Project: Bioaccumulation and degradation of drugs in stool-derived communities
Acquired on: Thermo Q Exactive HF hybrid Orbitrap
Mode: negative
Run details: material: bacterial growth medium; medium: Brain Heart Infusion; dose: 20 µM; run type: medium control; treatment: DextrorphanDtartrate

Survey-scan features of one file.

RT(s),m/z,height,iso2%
50,413.026,1.3e5,-
50,381.116,1.3e5,-
50,153.066,1.2e5,-
51,254.067,6.0e5,-
51,425.173,5.4e5,-
51,262.097,3.4e5,-
51,303.099,2.9e5,-
51,467.082,2.3e5,-
51,286.177,1.3e5,-
51,334.056,4.0e5,-
51,215.067,3.3e5,-
51,432.145,2.0e5,-
51,343.207,2.0e5,-
51,239.997,1.9e5,-
51,119.036,1.9e5,-
51,359.078,1.7e5,-
51,234.061,1.3e5,-
52,325.120,1.2e6,-
52,194.996,6.3e5,-
52,182.045,6.0e5,-
52,288.109,3.3e5,-
52,75.008,2.8e5,-
52,217.065,2.5e5,-
52,143.045,2.0e5,-
52,226.181,1.3e5,-
52,227.123,1.1e6,-
52,134.046,9.1e5,-
52,272.125,8.1e5,-
52,332.059,7.8e5,-
52,296.082,4.5e5,-
52,129.019,4.4e5,-
52,257.067,4.3e5,-
52,253.083,4.2e5,-
52,304.079,3.1e5,-
52,237.088,2.4e5,-
52,135.010,2.3e5,-
52,361.097,1.8e5,-
52,432.181,1.8e5,-
52,89.004,1.6e5,-
52,264.094,1.3e5,-
52,114.019,6.9e5,-
52,279.057,3.1e5,-
52,601.159,2.4e5,-
52,567.247,2.2e5,-
52,273.108,2.0e5,-
52,308.081,1.5e5,-
52,391.184,1.4e5,-
52,386.194,1.3e5,-
53,261.108,2.1e5,-
53,169.061,1.1e6,-
53,318.110,9.2e5,-
53,538.209,6.2e5,-
53,355.076,4.6e5,-
53,173.062,4.4e5,-
53,79.956,2.5e5,-
53,105.017,1.6e5,-
54,468.247,1.2e6,-
54,341.044,9.4e5,-
54,473.204,1.4e5,-
54,272.104,1.2e6,-
54,143.034,6.7e5,-
54,306.110,2.0e5,-
54,242.093,1.5e5,-
54,325.044,1.5e5,-
54,140.985,1.3e5,-
55,309.109,1.3e6,-
55,286.141,1.1e6,-
55,277.060,9.0e5,-
55,482.262,8.4e5,-
55,219.077,8.1e5,-
55,483.212,7.4e5,-
55,263.104,6.1e5,-
55,60.280,5.9e5,-
55,60.279,5.9e5,-
55,197.129,5.4e5,-
55,159.029,5.0e5,-
55,277.096,4.9e5,-
55,242.117,3.8e5,-
55,181.098,3.7e5,-
55,301.083,3.4e5,-
55,127.039,3.1e5,-
55,276.055,2.9e5,-
55,291.008,2.7e5,-
55,537.166,2.5e5,-
55,223.109,2.2e5,-
55,323.014,2.1e5,-
55,502.232,2.1e5,-
55,181.061,2.1e5,-
55,596.331,1.7e5,-
55,279.093,1.6e5,-
55,169.014,1.6e5,-
55,275.104,1.3e6,-
55,505.230,9.2e5,-
55,287.125,6.5e5,-
55,514.231,4.4e5,-
55,386.114,3.2e5,-
55,517.231,2.7e5,-
55,477.246,2.5e5,-
55,204.087,2.5e5,-
55,206.012,1.9e5,-
55,444.199,1.8e5,-
55,92.006,1.7e5,-
55,236.999,1.7e5,-
55,426.245,1.7e5,-
55,138.986,1.3e5,-
55,142.050,3.8e5,-
55,269.115,3.3e5,-
55,273.092,2.7e5,-
55,386.157,2.5e5,-
55,288.073,1.5e5,-
56,61.987,1.4e6,-
56,186.040,1.1e6,-
56,190.076,9.3e5,-
56,385.071,6.6e5,-
56,247.099,6.2e5,-
56,271.096,5.6e5,-
56,245.984,5.4e5,-
56,276.113,5.2e5,-
56,140.035,4.2e5,-
56,362.136,4.1e5,-
56,198.023,3.4e5,-
56,264.037,2.4e5,-
56,238.049,2.3e5,-
56,181.995,1.7e5,-
56,229.083,1.4e5,-
56,188.949,1.3e6,-
56,180.066,1.3e6,-
56,202.072,1.1e6,-
56,157.011,6.8e5,-
56,316.151,6.0e5,-
56,245.085,5.9e5,-
56,80.964,4.9e5,-
56,189.008,4.3e5,-
56,278.981,4.2e5,-
56,79.956,3.6e5,-
56,127.000,3.2e5,-
56,229.952,3.2e5,-
56,171.946,3.2e5,-
56,119.034,3.0e5,-
56,184.097,2.9e5,-
56,161.026,2.8e5,-
56,159.007,2.7e5,-
56,213.124,2.5e5,-
56,170.082,2.5e5,-
56,319.039,2.1e5,-
56,189.022,1.7e5,-
56,337.030,1.7e5,-
56,287.033,1.6e5,-
56,175.024,1.5e5,-
57,232.975,1.3e6,-
57,353.135,1.3e6,-
57,94.994,8.1e5,-
57,156.030,7.4e5,-
57,135.026,4.5e5,-
57,181.017,3.3e5,-
57,260.078,1.9e5,-
57,201.038,1.3e6,-
57,172.061,1.2e6,-
57,330.167,1.1e6,-
57,460.231,8.4e5,-
57,363.141,5.1e5,-
57,210.016,4.9e5,-
57,99.925,4.9e5,-
57,350.136,3.0e5,-
57,241.974,2.5e5,-
57,205.072,2.0e5,-
57,208.992,1.4e6,-
57,173.045,1.4e6,-
57,179.056,1.4e6,-
57,366.177,1.1e6,-
57,290.034,7.4e5,-
57,89.260,7.0e5,-
57,88.788,6.9e5,-
57,308.135,6.5e5,-
57,160.061,6.0e5,-
57,323.007,5.5e5,-
57,114.024,3.5e5,-
57,146.082,2.8e5,-
57,217.012,2.5e5,-
58,87.008,1.1e6,-
58,254.080,1.1e6,-
58,281.099,9.7e5,-
58,332.096,7.3e5,-
58,144.991,6.2e5,-
58,244.968,6.0e5,-
58,408.169,5.3e5,-
58,71.013,5.0e5,-
58,415.220,4.6e5,-
58,128.071,4.1e5,-
58,90.011,4.1e5,-
58,128.996,2.9e5,-
58,256.077,2.9e5,-
58,194.988,2.5e5,-
58,239.015,2.3e5,-
58,263.125,5.7e5,-
58,229.033,5.0e5,-
58,80.964,4.5e5,-
58,122.975,3.5e5,-
58,72.992,3.2e5,-
58,355.207,3.1e5,-
